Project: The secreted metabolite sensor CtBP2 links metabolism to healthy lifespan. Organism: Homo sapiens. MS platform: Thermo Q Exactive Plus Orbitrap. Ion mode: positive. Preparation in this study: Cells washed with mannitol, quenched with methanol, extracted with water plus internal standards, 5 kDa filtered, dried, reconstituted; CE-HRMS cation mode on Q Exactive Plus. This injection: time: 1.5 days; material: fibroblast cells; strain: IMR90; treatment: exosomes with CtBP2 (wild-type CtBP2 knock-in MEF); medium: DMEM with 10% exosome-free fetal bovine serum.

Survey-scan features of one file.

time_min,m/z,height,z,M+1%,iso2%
18.10,133.049,1.5e4,-,-,-
18.10,228.107,1.4e4,-,-,-
18.10,105.055,1.2e4,-,-,-
18.11,659.985,7.2e4,1,17,-
18.11,258.073,6.8e4,1,9,12
18.11,194.048,4.9e4,-,-,-
18.11,424.178,4.8e4,1,23,-
18.11,251.061,3.7e4,-,-,-
18.11,115.039,3.0e4,-,-,-
18.11,119.019,1.6e4,-,-,-
18.11,157.086,1.4e4,-,-,-
18.12,202.059,4.1e4,-,-,-
18.12,183.115,3.0e4,-,-,-
18.12,267.038,2.3e4,-,-,-
18.12,69.113,2.0e4,-,-,-
18.12,211.046,1.6e4,-,-,-
18.12,282.003,1.4e4,-,-,-
18.12,137.029,1.3e4,-,-,-
18.12,394.122,1.2e4,-,-,-
18.12,151.075,1.2e4,-,-,-
18.13,137.059,2.7e4,-,-,-
18.13,253.050,1.4e4,-,-,-
18.14,113.060,1.7e4,-,-,-
18.16,118.086,1.4e5,-,-,-
18.16,194.117,1.9e4,-,-,-
18.21,283.011,1.1e5,1,8,12
18.21,168.979,4.0e4,-,-,-
18.21,164.984,3.3e4,-,-,-
18.21,69.033,3.1e4,-,-,-
18.21,61.028,2.7e4,-,-,-
18.21,419.084,2.5e4,-,-,-
18.21,136.953,2.1e4,-,-,-
18.21,132.958,2.0e4,-,-,-
18.21,170.980,1.4e4,-,-,-
18.21,182.081,1.2e4,-,-,-
18.22,201.112,1.8e4,-,-,-
18.24,101.023,6.5e4,1,5,-
18.24,167.013,2.5e4,-,-,-
18.24,119.034,1.9e4,-,-,-
18.25,141.091,1.4e4,-,-,-
18.26,181.987,2.9e4,-,-,-
18.28,84.960,2.0e4,-,-,-
18.29,118.086,1.3e5,-,-,-
18.30,61.028,2.7e4,-,-,-
18.34,91.039,1.4e5,-,-,-
18.35,644.010,1.5e4,-,-,-
18.37,193.002,1.4e4,-,-,-
18.38,208.974,6.0e4,1,5,18
18.38,190.963,3.1e4,-,-,-
18.39,327.037,6.0e4,1,8,11
18.39,301.085,4.2e4,-,-,-
18.39,392.124,4.0e4,-,-,-
18.39,201.052,2.0e4,2,20,-
18.39,417.069,1.9e4,-,-,-
18.39,166.079,1.5e4,-,-,-
18.39,164.022,1.5e4,-,-,-
18.39,157.086,1.4e4,-,-,-
18.40,622.040,1.3e4,-,-,-
18.42,163.060,2.9e4,-,-,-
18.42,145.049,1.3e4,-,-,-
18.43,194.081,2.0e4,-,-,-
18.43,220.118,1.8e4,-,-,-
18.43,243.134,1.2e4,-,-,-
18.44,108.065,3.7e4,-,-,-
18.44,154.047,2.8e4,-,-,-
18.44,123.065,2.0e4,-,-,-
18.44,128.995,1.3e4,-,-,-
18.44,251.992,1.2e4,-,-,-
18.44,127.039,1.2e4,-,-,-
18.44,170.021,1.2e4,-,-,-
18.45,155.028,7.3e4,2,12,-
18.45,309.049,4.6e4,1,11,-
18.45,203.052,3.4e4,-,-,-
18.45,324.013,3.4e4,-,-,-
18.45,237.028,1.3e4,-,-,-
18.45,297.076,1.3e4,-,-,-
18.45,329.017,1.2e4,-,-,-
18.46,90.055,4.5e4,-,-,-
18.46,280.995,3.5e4,1,7,-
18.46,61.028,3.3e4,-,-,-
18.46,293.071,2.6e4,1,12,16
18.46,109.049,1.9e4,-,-,-
18.46,205.029,1.2e4,-,-,-
18.46,263.123,1.2e4,-,-,-
18.46,295.060,2.9e4,1,12,-
18.46,265.023,1.2e4,-,-,-
18.46,147.039,1.2e4,-,-,-
18.47,113.060,1.3e4,-,-,-
18.49,204.123,6.9e4,1,12,-
18.49,205.082,2.7e4,-,-,-
18.50,141.091,1.5e4,-,-,-
18.52,198.097,1.4e4,-,-,-
18.54,175.071,1.8e4,-,-,-
18.56,192.069,5.6e4,-,-,-
18.56,189.087,2.4e4,1,9,-
18.56,141.091,1.4e4,-,-,-
18.56,319.113,1.3e4,-,-,-
18.57,129.054,2.5e4,-,-,-
18.59,179.055,8.5e4,1,6,-
18.59,162.076,5.3e4,1,7,-
18.59,190.107,3.1e4,1,10,-
18.59,214.092,2.5e4,-,-,-
18.60,132.958,2.0e4,-,-,-
18.62,131.034,5.9e4,1,6,-
18.62,365.165,4.4e4,1,16,-
18.62,149.044,1.4e4,1,10,-
18.63,115.039,1.8e4,-,-,-
18.63,401.126,1.3e4,-,-,-
18.67,190.071,5.9e4,1,9,-
18.67,141.091,1.5e4,-,-,-
18.69,118.086,1.3e5,-,-,-
18.69,157.086,1.4e4,-,-,-
18.70,113.060,1.3e4,-,-,-
18.71,61.028,3.8e4,-,-,-
18.71,137.044,2.2e4,-,-,-
18.71,169.086,1.2e4,-,-,-
18.71,283.011,3.9e4,-,-,-
18.71,147.065,3.4e4,-,-,-
18.71,129.054,2.9e4,1,7,-
18.71,365.165,2.8e4,-,-,-
18.71,132.958,2.5e4,-,-,-
18.71,136.953,1.8e4,-,-,-
18.71,152.969,1.2e4,-,-,-
18.72,119.034,3.2e4,-,-,-
18.72,170.980,1.5e4,-,-,-
18.72,148.973,1.2e4,-,-,-
18.74,254.102,2.5e4,1,17,-
18.74,423.158,1.8e4,1,21,-
18.74,257.053,1.4e4,-,-,-
18.75,241.079,1.2e4,-,-,-
18.76,61.028,3.0e4,-,-,-
18.76,208.081,1.2e4,-,-,-
18.77,194.032,1.2e4,-,-,-
18.78,192.086,6.4e4,-,-,-
18.78,106.050,4.0e4,-,-,-
18.78,130.050,2.4e4,-,-,-
18.78,118.086,1.4e5,-,-,-
18.78,208.064,3.7e4,-,-,-
18.78,141.091,1.5e4,-,-,-
18.78,170.042,1.3e4,-,-,-
18.80,259.092,1.3e4,1,11,-
18.81,238.107,3.5e4,1,15,-
18.82,129.054,1.9e4,-,-,-
18.83,304.113,1.4e4,-,-,-
18.84,220.081,5.0e4,1,9,-
18.85,129.054,2.1e4,-,-,-
18.86,353.116,7.5e4,1,18,6
18.86,168.979,4.8e4,-,-,-
18.86,164.984,3.2e4,-,-,-
18.86,184.995,1.5e4,-,-,-
18.86,113.060,1.4e4,-,-,-
18.86,182.995,1.3e4,-,-,-
18.87,177.050,5.6e4,1,6,-
18.87,69.113,5.1e4,-,-,-
18.87,69.112,1.2e4,-,-,-
18.91,129.054,1.6e4,1,10,-
18.92,141.091,1.5e4,-,-,-
18.97,74.096,5.6e4,-,-,-
18.97,340.080,4.1e4,1,11,-
18.98,129.054,1.7e4,-,-,-
19.02,113.060,1.3e4,-,-,-
19.03,141.091,1.5e4,-,-,-
19.05,69.113,4.8e4,-,-,-
19.06,141.091,1.5e4,-,-,-
19.09,263.087,3.5e4,1,12,-
19.09,129.054,2.1e4,-,-,-
19.10,165.076,4.9e4,-,-,-
19.10,526.137,1.9e4,1,20,-
19.10,118.086,1.4e5,-,-,-
19.10,255.512,1.2e4,-,-,-
19.12,234.953,2.8e4,-,-,-
19.12,322.969,1.8e4,-,-,-
19.12,322.066,1.7e4,1,19,-
19.13,291.082,4.1e4,-,-,-
19.14,360.032,3.5e4,-,-,-
19.14,665.128,2.4e4,-,-,-
19.14,172.984,1.7e4,-,-,-
19.14,71.013,1.2e4,-,-,-
19.15,344.058,5.9e4,1,12,-
19.15,269.050,1.6e4,-,-,-
19.15,141.091,1.6e4,-,-,-
19.16,152.055,1.0e5,1,5,-
19.16,157.011,7.7e4,1,4,-
19.16,339.103,3.9e4,1,13,-
19.16,291.032,1.5e4,1,12,-
19.16,157.086,1.2e4,-,-,-
19.16,660.172,5.9e4,1,25,6
19.16,643.146,3.3e4,1,27,7
19.16,453.146,2.2e4,1,16,-
19.16,304.066,1.8e4,1,15,-
19.16,99.008,1.6e4,-,-,-
19.18,118.086,1.4e5,-,-,-
19.19,87.080,4.1e4,-,-,-
19.21,176.055,8.7e4,1,8,-
19.21,233.076,6.0e4,1,9,-
19.21,134.045,1.2e4,-,-,-
19.22,118.086,1.4e5,-,-,-
19.22,264.071,3.7e4,1,12,-
19.23,305.097,2.3e4,-,-,-
19.25,473.101,1.2e4,1,23,-
19.30,152.032,9.0e4,1,7,-
19.30,229.974,1.7e4,-,-,-
19.31,247.985,2.5e4,-,-,-
19.31,359.016,1.2e4,-,-,-
19.32,84.044,1.3e5,1,4,-
19.32,147.076,3.7e4,-,-,-
19.32,131.047,1.6e4,-,-,-
19.33,152.032,1.0e5,1,7,-
19.33,813.217,3.9e4,1,38,11
19.33,168.005,3.4e4,-,-,-
19.33,114.066,2.7e4,-,-,-
19.33,410.116,2.5e4,1,19,-
19.33,297.048,2.2e4,-,-,-
19.33,797.243,1.9e4,1,42,14
19.35,210.061,1.7e4,-,-,-
19.35,193.034,3.3e4,1,8,-
19.35,175.023,2.9e4,1,7,-
19.36,169.086,1.2e4,-,-,-
19.37,312.128,1.2e5,1,11,-
19.37,334.110,3.6e4,1,12,-
19.37,229.974,1.7e4,-,-,-
19.38,205.068,4.4e4,1,8,-
19.41,141.091,1.5e4,-,-,-
19.45,387.146,5.4e4,-,-,-
19.45,141.091,1.5e4,-,-,-
19.45,129.054,1.3e4,-,-,-
19.49,113.060,1.3e4,-,-,-
19.49,69.112,1.3e4,-,-,-
19.50,69.113,5.0e4,-,-,-
19.50,141.091,1.7e4,-,-,-
19.51,659.984,8.6e4,1,12,7
19.51,221.042,3.5e4,1,7,9
19.52,165.076,3.4e4,-,-,-
19.52,129.054,1.5e4,-,-,-
19.55,132.958,2.2e4,-,-,-
19.56,118.086,1.2e5,-,-,-
19.57,157.086,1.4e4,-,-,-
19.57,113.060,1.2e4,-,-,-
19.59,292.102,2.1e4,1,14,-
19.60,167.013,3.4e4,-,-,-
19.60,141.091,1.6e4,-,-,-
19.61,118.086,1.3e5,-,-,-
19.61,166.986,1.4e4,-,-,-
19.62,165.076,4.0e4,-,-,-
19.62,129.054,1.4e4,1,9,-
19.65,229.034,3.8e4,1,11,-
19.66,211.023,9.9e4,1,11,-
19.66,243.050,2.2e4,-,-,-
19.66,261.060,1.2e4,1,15,-
19.67,61.028,3.2e4,-,-,-
19.67,129.054,1.2e4,-,-,-
19.69,87.080,3.8e4,-,-,-
19.70,113.060,1.3e4,-,-,-
19.71,172.006,3.7e4,1,7,-
19.73,118.086,1.3e5,-,-,-
19.75,113.060,1.3e4,-,-,-
19.77,141.091,1.5e4,-,-,-
19.78,113.060,1.3e4,-,-,-
19.79,168.979,5.0e4,-,-,-
19.80,129.054,1.5e4,-,-,-
19.81,87.080,3.7e4,-,-,-
19.84,165.076,2.9e4,-,-,-
19.84,249.155,1.2e4,-,-,-
19.90,129.054,1.3e4,-,-,-
19.91,141.091,1.6e4,-,-,-
19.93,88.112,3.4e4,-,-,-
19.97,147.029,1.2e5,-,-,-
19.98,129.018,7.2e4,-,-,-
19.99,175.023,1.1e5,-,-,-
19.99,170.980,1.4e4,-,-,-
19.99,118.086,1.4e5,-,-,-
19.99,397.095,2.8e4,-,-,-
20.00,139.002,8.3e4,-,-,-
20.00,169.086,1.2e4,-,-,-
20.01,69.113,3.8e4,-,-,-
20.01,141.091,1.5e4,-,-,-
20.04,113.060,1.3e4,-,-,-
20.05,87.080,4.0e4,-,-,-
20.05,129.054,1.3e4,-,-,-
20.06,111.008,3.4e4,-,-,-
20.06,114.066,2.3e4,-,-,-
20.07,69.113,5.1e4,-,-,-
20.09,211.064,5.2e4,1,24,-
20.09,402.087,5.1e4,1,14,-
20.09,240.071,1.8e4,-,-,-
20.09,222.061,1.7e4,-,-,-
20.09,165.039,1.5e4,-,-,-
20.09,141.091,1.3e4,-,-,-
20.11,659.984,4.3e4,-,-,-
20.11,292.958,4.0e4,-,-,-
20.11,438.980,3.0e4,1,15,-
20.11,132.958,2.7e4,-,-,-
20.11,119.019,2.4e4,-,-,-
20.11,278.979,2.2e4,-,-,-
20.11,116.070,2.1e4,-,-,-
20.11,137.029,1.6e4,-,-,-
20.11,221.042,1.2e4,-,-,-
20.12,215.016,1.2e5,1,7,2
20.12,423.017,1.1e5,1,13,9
20.12,375.112,1.2e4,-,-,-
20.13,219.994,1.6e4,-,-,-
20.14,556.092,1.6e4,-,-,-
20.18,141.091,1.4e4,-,-,-
20.18,165.076,3.5e4,-,-,-
20.20,364.065,6.0e4,-,-,-
20.20,174.022,1.5e4,-,-,-
20.22,129.018,1.4e5,-,-,-
20.24,165.076,3.5e4,-,-,-
20.25,132.958,1.9e4,-,-,-
20.27,129.054,1.4e4,-,-,-
20.29,132.958,2.5e4,-,-,-
20.30,249.155,1.3e4,-,-,-
20.35,69.113,4.7e4,-,-,-
20.37,141.091,1.6e4,-,-,-
20.37,129.054,1.3e4,-,-,-
20.40,87.080,3.7e4,-,-,-
20.40,132.958,2.2e4,-,-,-
20.43,113.060,1.3e4,1,11,-
20.47,132.958,1.9e4,-,-,-
20.48,69.113,4.5e4,-,-,-
20.49,326.107,4.3e4,-,-,-
20.50,132.075,1.5e4,-,-,-
20.50,332.094,1.2e4,1,18,-
20.50,141.091,1.5e4,-,-,-
20.52,129.054,1.4e4,-,-,-
20.54,141.091,1.5e4,-,-,-
20.56,169.086,1.2e4,-,-,-
20.58,132.958,2.2e4,-,-,-
20.59,141.091,1.4e4,1,15,-
20.61,117.018,2.2e4,-,-,-
20.63,69.113,4.6e4,-,-,-
20.63,113.060,1.4e4,-,-,-
20.64,87.080,3.6e4,-,-,-
20.64,101.023,1.6e4,-,-,-
20.64,286.113,1.4e4,-,-,-
20.67,205.068,7.6e4,1,6,-
20.67,283.011,6.7e4,-,-,-
20.67,365.164,4.9e4,-,-,-
20.67,132.958,4.3e4,-,-,-
20.67,129.054,3.9e4,-,-,-
20.67,130.050,2.5e4,-,-,-
20.67,210.046,2.2e4,-,-,-
20.67,163.060,1.9e4,-,-,-
20.67,385.131,1.7e4,-,-,-
20.67,85.028,1.7e4,-,-,-
20.67,145.049,1.5e4,-,-,-
20.67,152.969,1.5e4,-,-,-
20.67,198.097,1.3e4,-,-,-
20.67,219.026,1.3e4,-,-,-
20.67,104.963,1.3e4,-,-,-
20.67,419.084,1.3e4,-,-,-
20.67,166.986,1.2e4,-,-,-
20.68,118.086,1.3e5,-,-,-
20.68,165.076,1.2e5,1,8,-
20.68,387.146,1.1e5,1,14,-
20.68,659.984,8.1e4,1,16,9
20.68,200.113,7.9e4,1,6,-
20.68,147.065,3.9e4,1,7,-
20.68,137.029,3.9e4,1,12,11
20.68,147.076,1.7e4,-,-,-
20.68,119.019,1.4e4,-,-,-
20.68,123.014,1.3e4,-,-,-
20.71,251.076,2.9e4,1,11,15
20.71,141.091,1.4e4,-,-,-
20.73,221.042,1.3e5,-,-,-
20.73,168.979,5.4e4,-,-,-
20.73,137.029,4.7e4,-,-,-
20.73,283.010,4.7e4,-,-,-
20.73,129.054,2.8e4,-,-,-
20.73,365.164,2.2e4,-,-,-
20.73,119.019,1.9e4,-,-,-
20.73,223.040,1.3e4,-,-,-
20.73,166.986,1.2e4,-,-,-
20.75,87.080,3.9e4,-,-,-
20.75,113.060,1.2e4,-,-,-
20.77,249.155,1.7e4,-,-,-
20.80,69.113,4.6e4,-,-,-
20.82,133.080,3.6e4,-,-,-
20.82,141.091,1.6e4,-,-,-
20.84,87.080,3.5e4,1,8,-
20.86,129.054,1.2e4,-,-,-
20.88,194.032,3.6e4,-,-,-
20.88,90.055,1.2e4,-,-,-
20.90,74.096,5.6e4,-,-,-
20.94,165.076,3.9e4,-,-,-
20.94,132.958,2.0e4,-,-,-
20.94,170.980,1.6e4,-,-,-
20.95,118.086,1.3e5,-,-,-
20.95,394.122,3.2e4,1,13,-
20.95,129.054,1.5e4,1,6,-
20.95,113.060,1.3e4,-,-,-
20.98,118.086,1.3e5,-,-,-
20.99,213.046,1.1e5,1,23,-
20.99,234.025,1.9e4,-,-,-
21.00,213.040,2.3e4,-,-,-
21.00,297.988,1.7e4,-,-,-
21.01,212.038,1.9e4,-,-,-
21.01,129.054,1.2e4,-,-,-
21.02,634.114,4.2e4,-,-,-
21.05,118.086,1.3e5,-,-,-
